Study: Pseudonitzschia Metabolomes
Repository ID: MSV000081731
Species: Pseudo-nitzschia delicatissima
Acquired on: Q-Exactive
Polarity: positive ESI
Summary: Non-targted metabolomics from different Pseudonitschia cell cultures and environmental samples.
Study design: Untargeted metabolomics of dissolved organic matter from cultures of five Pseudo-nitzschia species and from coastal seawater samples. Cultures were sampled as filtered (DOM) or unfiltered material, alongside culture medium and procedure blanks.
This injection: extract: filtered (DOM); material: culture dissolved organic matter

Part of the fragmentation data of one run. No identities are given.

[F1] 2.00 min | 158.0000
78.9973,55
97.0077,410
100.0759,11
106.9921,349
112.0758,18
125.0027,1000
125.0963,14
130.0080,14
140.0706,11
148.0187,27
158.0031,21

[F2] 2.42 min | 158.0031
78.9973,57
97.0077,398
98.0602,75
106.9921,345
112.0759,16
120.0238,13
125.0027,1000
130.0081,13
130.0651,12
148.0187,26
158.0034,18

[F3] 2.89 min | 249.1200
187.0868,10
188.0946,39
189.1026,13
203.1189,60
216.0899,73
217.0982,15
231.1132,1000

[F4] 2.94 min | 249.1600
109.0652,10
188.0943,46
189.1030,18
203.1199,43
216.0896,66
217.0976,27
231.1133,1000
249.1578,312

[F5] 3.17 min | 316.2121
81.0701,54
84.0811,43
95.0855,14
102.0915,1000
115.0390,48
116.0711,18
123.1169,211
128.1073,38
184.1709,21

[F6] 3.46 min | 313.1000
106.0402,20
108.0558,97
120.0446,294
124.0508,29
141.0659,25
176.0570,786
177.0655,27
194.0672,75
208.0962,27
269.1149,109
281.1116,23
295.0936,393
295.1247,22
313.1034,1000

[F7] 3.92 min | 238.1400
89.0597,34
103.0754,20
104.0787,16
122.0964,8
136.0758,19
150.0915,342
164.1072,23
174.0911,10
178.0860,16
191.0942,24
206.1178,674
208.1332,11
238.1440,1000

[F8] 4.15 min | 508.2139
100.0758,70
102.0551,322
128.0707,256
188.0919,1000

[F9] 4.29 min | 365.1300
245.0911,60
255.0773,81
260.0779,56
269.0926,73
273.0869,183
287.1024,161
297.0865,114
305.1128,100
315.0973,297
329.1123,294
333.1082,739
333.1435,66
347.1238,1000
365.1337,916

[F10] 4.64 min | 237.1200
117.0701,37
131.0856,56
136.0756,42
145.0649,99
149.0965,45
159.0807,71
163.0753,56
164.0709,126
177.0537,37
177.0897,87
187.0756,36
191.1068,55
205.0977,1000
219.0994,49

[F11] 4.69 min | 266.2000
134.0461,26
143.0340,56
157.0497,85
165.0231,17
182.0496,1000
189.0756,22
194.0495,24
205.0547,15
231.0700,71
248.0965,162

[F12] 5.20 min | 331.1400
97.0648,16
107.0856,17
119.0856,18
123.0805,29
162.0554,43
175.0758,41
179.0701,29
193.0865,30
207.1021,31
235.0965,30
253.1060,16
299.1388,30
314.1384,35
331.1358,1000

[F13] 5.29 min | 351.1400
150.0777,1000
157.1018,37
171.1175,35
227.1071,40
245.1169,41
255.1020,38
273.1130,44
287.1291,42
291.1241,43
319.1255,53
319.1629,388
333.1351,62
333.1734,34
351.1436,273

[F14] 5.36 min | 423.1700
159.0814,821
271.1330,984
281.1172,789
285.1125,952
299.1278,1000
303.1245,725
313.1435,877
317.1396,709
327.1232,997
345.1337,841
359.1514,743
363.1903,752
391.1477,882
405.1561,808

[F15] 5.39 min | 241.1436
107.0857,708
119.0857,258
121.1014,238
123.0806,298
125.0963,578
147.0806,184
159.1172,290
163.1121,562
165.0913,226
177.1277,267
181.1226,348
205.1227,530
223.1334,458
241.1421,1000

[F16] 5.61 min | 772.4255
116.0710,37
120.0809,54
171.1132,44
213.1238,574
217.1340,334
229.1188,82
241.1187,594
243.1341,221
245.1290,144
261.1440,71
268.1662,102
358.1980,1000
505.2651,47
602.3203,331

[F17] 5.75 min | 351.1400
95.0493,133
114.0917,200
171.1169,141
185.0967,141
199.1119,123
217.1216,143
245.1171,158
273.1123,137
287.1284,148
291.1214,143
305.1384,152
333.1371,160
333.1659,171
351.1422,1000

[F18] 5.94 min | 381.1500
201.0914,131
215.1062,139
229.1232,137
243.1017,142
243.1378,139
257.1162,132
271.1330,131
275.1289,131
285.1121,162
303.1232,162
331.1175,136
349.1289,134
363.1391,191
381.1530,1000

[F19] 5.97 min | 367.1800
101.0598,1000
109.0649,430
201.0904,462
215.1075,428
229.1220,450
243.1388,442
271.1332,487
289.1075,493
289.1440,527
303.1588,484
331.1543,557
344.1153,837
349.1273,443
349.1649,895

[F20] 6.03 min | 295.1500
95.0491,167
121.1009,133
147.0801,128
157.1016,128
161.0962,130
175.0759,179
189.0910,153
203.1072,134
217.0859,153
217.1221,194
235.1326,129
245.1172,289
277.1440,201
295.1519,1000

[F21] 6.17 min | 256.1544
85.0285,238
95.0856,151
97.0650,140
125.0962,356
137.0962,350
139.0756,141
161.0965,157
163.0762,137
179.1069,272
181.0859,143
196.1334,291
197.1171,214
221.1175,519
239.1280,1000

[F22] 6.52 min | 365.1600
157.1013,81
199.1119,78
217.1238,91
227.1072,84
241.1228,86
259.1333,107
287.1280,101
301.1434,78
305.1385,77
319.1534,80
329.1751,91
347.1485,101
347.1870,83
365.1576,1000

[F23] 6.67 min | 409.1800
81.0702,107
201.0909,89
225.1284,97
271.1331,110
281.1838,96
285.1482,99
299.1278,117
313.1429,147
317.1374,89
331.1549,110
377.1217,90
377.1608,119
391.1748,115
409.1841,1000

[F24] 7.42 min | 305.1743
109.0649,198
147.1169,240
165.1275,206
173.0963,373
201.1275,1000
205.1225,269
219.1382,324
227.1436,212
229.1225,709
245.1537,393
247.1328,565
259.1691,199
287.1642,498
305.1732,765

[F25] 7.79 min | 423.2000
81.0701,29
93.0700,54
95.0491,33
95.0857,28
97.0647,48
107.0858,53
119.0858,53
123.0806,30
133.1014,58
259.1337,30
345.1693,50
391.1776,68
405.1903,47
423.1991,1000

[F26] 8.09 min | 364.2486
79.0545,747
81.0702,1000
82.0655,531
91.0542,814
93.0700,635
105.0700,640
106.0652,796
109.0649,636
117.0701,494
131.0858,317
162.1281,626
176.1431,531
304.1590,543
346.2390,813

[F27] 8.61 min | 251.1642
105.0699,282
107.0856,340
109.1013,581
121.1012,1000
131.0856,365
133.1013,342
145.1013,317
147.1169,291
159.1170,705
173.1326,828
175.1120,324
191.1431,839
219.1382,638
233.1537,962

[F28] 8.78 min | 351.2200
107.0857,33
123.0808,52
133.1012,33
165.0915,35
175.1119,64
179.0706,33
207.1387,70
217.1233,41
235.1333,1000
315.1945,35
319.2271,636
333.1700,31
333.2066,39
351.2150,887

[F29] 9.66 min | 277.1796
81.0701,374
91.0543,169
109.0649,218
119.0857,193
131.0856,193
133.1013,178
143.0857,174
157.1013,180
161.0961,224
185.1325,206
199.1483,239
227.1433,317
245.1538,490
277.1772,1000

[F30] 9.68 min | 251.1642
93.0700,252
95.0857,152
105.0700,149
107.0857,179
121.1013,158
123.0805,149
131.0857,237
145.1014,237
153.0912,174
173.1327,770
191.1432,282
219.1384,809
233.1539,198
251.1629,1000

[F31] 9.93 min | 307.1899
91.0544,176
93.0700,253
95.0856,145
97.0649,178
111.0443,228
115.0755,162
117.0701,146
121.0650,141
129.0547,209
149.0964,153
191.1068,154
247.1686,187
275.1638,244
307.1876,1000

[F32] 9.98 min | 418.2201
156.0326,47
204.1118,95
207.1002,85
219.0990,83
224.0901,120
233.1146,49
247.1305,52
249.1091,51
259.1304,140
273.1466,149
319.1518,89
371.2199,1000
387.2143,376
418.2249,580

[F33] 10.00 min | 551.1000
81.0702,40
93.0700,41
95.0492,39
95.0857,44
119.0854,39
131.0858,39
143.0857,38
177.0895,80
219.1003,110
385.2013,39
387.2149,1000
389.2284,97
423.1912,301
515.1260,48

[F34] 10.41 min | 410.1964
81.0701,52
91.0543,43
93.0700,47
95.0855,40
119.0856,40
123.0806,37
143.0856,37
233.1154,38
234.1186,38
259.1301,57
260.1340,116
372.2233,1000
374.2347,99
410.1973,183

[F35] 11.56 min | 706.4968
83.0608,48
323.2943,22
327.0782,107
383.1414,277
439.2037,537
495.2662,1000
551.3293,555
607.3919,596
663.4548,378
663.5685,11
706.5010,31

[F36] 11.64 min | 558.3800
151.0752,16
179.0712,17
197.0812,64
207.0635,15
234.1126,16
252.1233,29
272.1256,39
290.1357,36
303.1568,31
334.1262,144
386.2297,22
446.2519,280
498.3568,36
558.3773,1000

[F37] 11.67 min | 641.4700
171.0654,43
205.1704,51
262.1436,44
280.1542,74
293.1723,134
298.1641,35
302.2085,39
317.1865,40
335.1966,104
365.1937,88
469.3048,50
477.3192,1000
529.3251,61
581.4294,44

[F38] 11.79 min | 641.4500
153.0551,35
171.0656,209
205.1703,106
271.1803,63
289.1916,41
305.1722,34
317.1862,74
335.1964,204
365.1929,56
417.2965,73
469.3051,31
477.3191,1000
561.3997,52
641.4426,865

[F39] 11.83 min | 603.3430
219.0994,246
237.1466,120
259.1302,46
283.8915,32
353.2090,386
371.2540,53
535.2549,94
567.3666,1000

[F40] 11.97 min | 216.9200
80.9481,1000
90.9768,290
107.9668,40

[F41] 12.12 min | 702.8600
90.9767,398
158.9642,525
226.9519,1000
294.9392,52
362.9267,214
430.9142,57

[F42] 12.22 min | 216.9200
80.9481,1000
90.9768,299
107.9668,39

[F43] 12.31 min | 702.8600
90.9767,390
158.9643,474
226.9518,1000
294.9391,56
362.9272,201
430.9149,49

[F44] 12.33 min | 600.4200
161.0596,33
163.0749,25
167.0705,34
179.0701,41
207.0655,78
225.0762,236
226.9521,36
235.0604,47
253.0712,30
267.0860,59
299.1489,27
376.1712,62
488.2991,228
600.4246,1000

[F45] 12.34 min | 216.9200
80.9481,1000
87.9770,11
90.9767,259
107.9668,28

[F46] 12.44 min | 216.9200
80.9481,1000
90.9767,269
107.9669,29

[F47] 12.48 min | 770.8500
90.9767,357
158.9643,474
226.9518,1000
294.9387,32
362.9269,204
430.9141,89
673.2874,11

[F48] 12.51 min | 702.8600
90.9767,340
158.9643,487
226.9518,1000
294.9383,41
362.9270,201
430.9137,46
673.2900,10

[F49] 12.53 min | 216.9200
80.9480,1000
87.9772,11
90.9767,289
107.9669,36
148.9356,12

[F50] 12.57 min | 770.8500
90.9767,392
158.9642,516
226.9519,1000
294.9387,47
362.9271,211
430.9149,95

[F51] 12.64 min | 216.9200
80.9480,1000
87.9771,12
90.9767,289
107.9668,31

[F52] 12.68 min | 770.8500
90.9767,343
158.9643,507
226.9518,1000
294.9389,32
362.9269,211
430.9150,115

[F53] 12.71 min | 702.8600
90.9767,368
158.9643,508
226.9518,1000
294.9388,65
362.9267,185
430.9131,58
673.2874,22

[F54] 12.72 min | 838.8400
90.9767,289
158.9643,418
226.9519,1000
294.9373,47
362.9267,242
430.9139,182
498.9017,13
501.4969,11

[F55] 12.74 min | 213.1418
87.9767,5
88.0758,9
95.0160,9
113.0167,14
129.0479,182
131.0275,54
145.0429,281
147.0221,37
148.0425,6
179.0998,62
195.0951,8
195.1314,198
197.1106,107
213.1420,1000

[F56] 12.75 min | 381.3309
90.9764,6
113.0166,11
129.0480,101
131.0271,18
132.8441,5
145.0430,163
147.0226,9
315.8180,5
345.2695,7
347.2887,20
363.3182,50
365.2999,29
381.3305,1000

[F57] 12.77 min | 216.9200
80.9481,1000
87.9771,11
90.9767,279
107.9668,39

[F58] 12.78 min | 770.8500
90.9767,331
158.9643,539
226.9518,1000
294.9387,33
362.9272,191
430.9142,90

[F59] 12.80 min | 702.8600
90.9767,363
158.9643,517
226.9519,1000
294.9384,51
362.9269,211
430.9135,42
673.2868,16

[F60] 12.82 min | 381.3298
95.0156,8
113.0168,5
129.0481,140
131.0273,11
145.0430,183
147.0222,7
347.2889,23
363.3194,71
365.2989,33
381.3301,1000

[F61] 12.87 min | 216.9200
80.9481,1000
87.9771,11
90.9767,289
107.9669,30

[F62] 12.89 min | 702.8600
90.9767,372
158.9643,499
226.9519,1000
294.9390,43
362.9267,191
430.9136,37
673.2918,14

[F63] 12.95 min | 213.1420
82.0562,5
86.9545,5
88.0760,10
95.0158,7
113.0164,12
129.0480,169
131.0272,55
145.0430,339
147.0221,31
179.1001,65
195.1316,180
197.1108,105
213.1421,1000

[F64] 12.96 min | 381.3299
90.9763,6
113.0164,10
129.0480,115
131.0271,21
145.0428,160
147.0218,10
225.7850,5
250.1799,5
347.2877,26
363.3196,74
365.2984,22
381.3302,1000

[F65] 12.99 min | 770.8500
90.9768,365
158.9643,499
226.9519,1000
294.9380,40
362.9273,202
430.9135,112

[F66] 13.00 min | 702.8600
90.9767,366
158.9643,495
226.9519,1000
294.9385,41
362.9268,195
430.9143,53

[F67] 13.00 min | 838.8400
90.9767,316
158.9643,488
226.9519,1000
294.9383,61
362.8839,12
362.9270,239
430.9140,174
498.9002,15

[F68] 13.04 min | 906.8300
90.9767,281
158.9643,476
226.9519,1000
294.9394,14
362.9267,214
430.9146,190
498.8985,38
876.5399,11

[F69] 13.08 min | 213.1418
95.0160,14
113.0164,15
121.9569,8
129.0479,170
131.0273,52
145.0429,307
147.0221,27
148.9435,10
162.9935,9
179.1001,71
195.0941,9
195.1314,188
197.1106,97
213.1421,1000

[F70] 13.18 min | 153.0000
88.0044,146
88.9525,244
89.0021,1000
97.0097,79
98.0074,615
100.0142,203
101.0114,122
106.9630,86
111.9684,963
112.0180,289
117.9596,325
129.9790,574
135.9702,210
140.9756,114

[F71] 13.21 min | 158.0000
78.9973,61
97.0077,427
106.9920,346
111.9686,24
112.1121,19
115.9644,17
116.9608,15
120.0238,20
125.0026,1000
129.9793,20
130.0079,25
134.9719,34
148.0186,49
158.0033,16

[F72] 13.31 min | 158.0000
78.9973,61
97.0077,443
106.9920,352
111.9684,26
112.1122,13
120.0236,17
125.0026,1000
129.9789,16
130.0081,23
134.9718,15
140.0712,10
148.0185,35
158.0035,14

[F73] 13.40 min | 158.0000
78.9973,56
97.0077,451
106.9920,350
111.9684,46
112.1121,11
120.0234,12
125.0026,1000
129.9791,21
130.0081,17
134.9716,11
148.0185,32
158.0032,14

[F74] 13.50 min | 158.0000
78.9973,56
97.0077,435
106.9920,339
111.9684,48
120.0239,10
125.0026,1000
129.9790,27
130.0077,12
140.0706,12
148.0184,24
158.0033,16

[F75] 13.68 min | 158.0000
78.9973,53
97.0077,426
106.9920,349
111.9684,43
125.0026,1000
129.9790,31
130.0079,15
140.0703,16
148.0186,24
158.0033,19

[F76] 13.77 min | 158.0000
78.9973,55
97.0077,418
106.9920,341
111.9684,48
120.0236,12
125.0026,1000
129.9790,32
130.0080,12
140.0708,15
148.0188,26
158.0035,13
